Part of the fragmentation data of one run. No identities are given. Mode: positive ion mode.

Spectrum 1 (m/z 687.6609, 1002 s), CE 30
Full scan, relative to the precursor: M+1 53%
**Abundant (>30%)** 133.087, 268.263, 624.589
**Less abundant (10-30%)** 89.060, 101.910, 250.252, 286.279, 606.581

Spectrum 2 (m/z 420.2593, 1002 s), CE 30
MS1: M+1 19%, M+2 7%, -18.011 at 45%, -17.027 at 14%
**Abundant (>30%)** 59.060, 74.096, 88.112, 97.065, 99.044, 109.992, 229.020, 371.397

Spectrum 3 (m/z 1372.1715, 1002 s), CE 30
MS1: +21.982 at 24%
**Abundant (>30%)** 339.291, 353.214
**Less abundant (10-30%)** 325.205, 1248.262, 1305.200

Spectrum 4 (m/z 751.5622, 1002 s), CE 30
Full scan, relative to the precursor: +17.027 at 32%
**Abundant (>30%)** 88.112
**Less abundant (10-30%)** 164.009
**Low abundance (<10%)** 89.115, 120.966, 627.594, 709.519

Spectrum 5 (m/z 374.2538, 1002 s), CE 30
**Abundant (>30%)** 88.112
**Less abundant (10-30%)** 113.058, 209.885, 210.199

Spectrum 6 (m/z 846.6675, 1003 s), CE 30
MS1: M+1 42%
**Abundant (>30%)** 184.074, 591.569
**Less abundant (10-30%)** 185.077, 592.582
**Low abundance (<10%)** 258.087, 308.353, 756.087

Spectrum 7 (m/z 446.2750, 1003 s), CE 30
**Abundant (>30%)** 88.112, 102.128
**Less abundant (10-30%)** 59.060, 67.309

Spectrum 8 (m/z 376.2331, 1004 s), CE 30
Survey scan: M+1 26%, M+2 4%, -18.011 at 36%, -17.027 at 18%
**Abundant (>30%)** 53.923, 62.061, 88.112, 97.065, 109.850, 113.060, 137.097, 290.246

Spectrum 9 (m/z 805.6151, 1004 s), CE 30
**Abundant (>30%)** 184.073, 606.554
**Low abundance (<10%)** 206.820, 351.666, 535.095

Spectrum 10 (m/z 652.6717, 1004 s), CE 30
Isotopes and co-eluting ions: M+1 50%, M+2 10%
**Abundant (>30%)** 88.112
**Less abundant (10-30%)** 381.302
**Low abundance (<10%)** 96.064, 118.882, 186.222, 268.263, 395.314, 423.345, 533.462

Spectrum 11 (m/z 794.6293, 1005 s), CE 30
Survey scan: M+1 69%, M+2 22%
**Abundant (>30%)** 132.139, 184.073
**Less abundant (10-30%)** 85.927, 104.852, 145.934, 172.877, 278.923, 321.078

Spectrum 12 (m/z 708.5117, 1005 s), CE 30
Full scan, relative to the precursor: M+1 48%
**Abundant (>30%)** 495.265, 551.328, 607.392, 663.450
**Low abundance (<10%)** 97.010, 141.833, 332.139, 439.204, 539.013, 552.341, 567.558, 608.394

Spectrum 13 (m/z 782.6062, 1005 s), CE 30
**Abundant (>30%)** 250.253
**Less abundant (10-30%)** 238.253, 602.589
**Low abundance (<10%)** 95.085, 120.966, 164.009, 176.993, 268.263, 365.306, 370.368, 590.592, 604.605, 619.572, 620.597, 641.551

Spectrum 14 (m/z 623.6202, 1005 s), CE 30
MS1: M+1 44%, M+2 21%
**Abundant (>30%)** 84.089, 85.959, 138.854, 142.053, 325.273, 339.289, 483.654, 589.521

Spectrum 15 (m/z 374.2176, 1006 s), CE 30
**Abundant (>30%)** 59.061, 74.096, 75.409, 79.362, 88.112, 127.675

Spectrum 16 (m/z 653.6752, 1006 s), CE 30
**Abundant (>30%)** 88.112
**Less abundant (10-30%)** 89.015, 264.703, 324.355

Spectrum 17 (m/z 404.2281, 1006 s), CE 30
**Abundant (>30%)** 54.119, 59.060, 71.237, 80.286, 88.112, 133.951, 170.777, 266.631
**Less abundant (10-30%)** 109.223

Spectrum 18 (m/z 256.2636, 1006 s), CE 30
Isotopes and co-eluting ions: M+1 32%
**Abundant (>30%)** 256.263
**Less abundant (10-30%)** 57.839, 65.255, 97.106

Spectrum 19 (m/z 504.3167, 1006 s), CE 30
**Abundant (>30%)** 59.060, 84.994, 88.112, 179.952, 260.847, 303.101, 400.113

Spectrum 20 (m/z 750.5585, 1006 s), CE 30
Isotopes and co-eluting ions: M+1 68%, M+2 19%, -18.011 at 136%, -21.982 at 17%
**Abundant (>30%)** 88.112
**Low abundance (<10%)** 130.614, 183.621, 305.366

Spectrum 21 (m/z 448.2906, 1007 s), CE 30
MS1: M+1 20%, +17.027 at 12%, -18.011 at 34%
**Abundant (>30%)** 88.112, 99.044
**Less abundant (10-30%)** 59.060, 117.033

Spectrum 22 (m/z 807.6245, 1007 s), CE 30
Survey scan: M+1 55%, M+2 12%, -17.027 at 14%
**Abundant (>30%)** 184.074, 399.062
**Less abundant (10-30%)** 114.443, 116.954, 188.398

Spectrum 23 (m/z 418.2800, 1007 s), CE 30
**Abundant (>30%)** 52.921, 187.856, 250.123, 277.859

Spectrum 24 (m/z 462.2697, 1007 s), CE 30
**Abundant (>30%)** 57.062, 87.973, 88.112, 161.146, 230.811

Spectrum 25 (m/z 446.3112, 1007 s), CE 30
**Abundant (>30%)** 66.462, 88.112, 212.564, 264.103, 404.648

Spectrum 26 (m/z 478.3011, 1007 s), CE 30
**Abundant (>30%)** 88.112
**Less abundant (10-30%)** 52.349, 87.445, 150.332, 347.122
**Low abundance (<10%)** 104.990

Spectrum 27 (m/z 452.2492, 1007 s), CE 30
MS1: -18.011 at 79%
**Abundant (>30%)** 50.155, 57.068, 60.408, 82.194, 89.060, 91.418, 227.338, 239.149, 330.603

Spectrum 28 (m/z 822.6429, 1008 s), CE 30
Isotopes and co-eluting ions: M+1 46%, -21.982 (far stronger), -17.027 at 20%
**Abundant (>30%)** 184.073, 822.642
**Low abundance (<10%)** 86.096, 124.998, 185.077, 186.077

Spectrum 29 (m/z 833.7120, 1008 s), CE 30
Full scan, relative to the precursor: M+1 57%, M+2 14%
**Abundant (>30%)** 102.128, 591.572
**Low abundance (<10%)** 90.018, 184.074, 597.082, 653.614, 747.006

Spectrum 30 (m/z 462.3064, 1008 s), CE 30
**Abundant (>30%)** 97.064, 99.044, 101.914, 102.080, 102.128, 137.854

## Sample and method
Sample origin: Caenorhabditis elegans
Instrument: Thermo Orbitrap ID-X Tribrid
Method: positive mode lipidomics, C18
Time: day 1 adult
Medium: NGM plates with OP50, 51 mM NaCl
Genotype: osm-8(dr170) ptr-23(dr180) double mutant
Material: whole worms (day 1 adults)
Run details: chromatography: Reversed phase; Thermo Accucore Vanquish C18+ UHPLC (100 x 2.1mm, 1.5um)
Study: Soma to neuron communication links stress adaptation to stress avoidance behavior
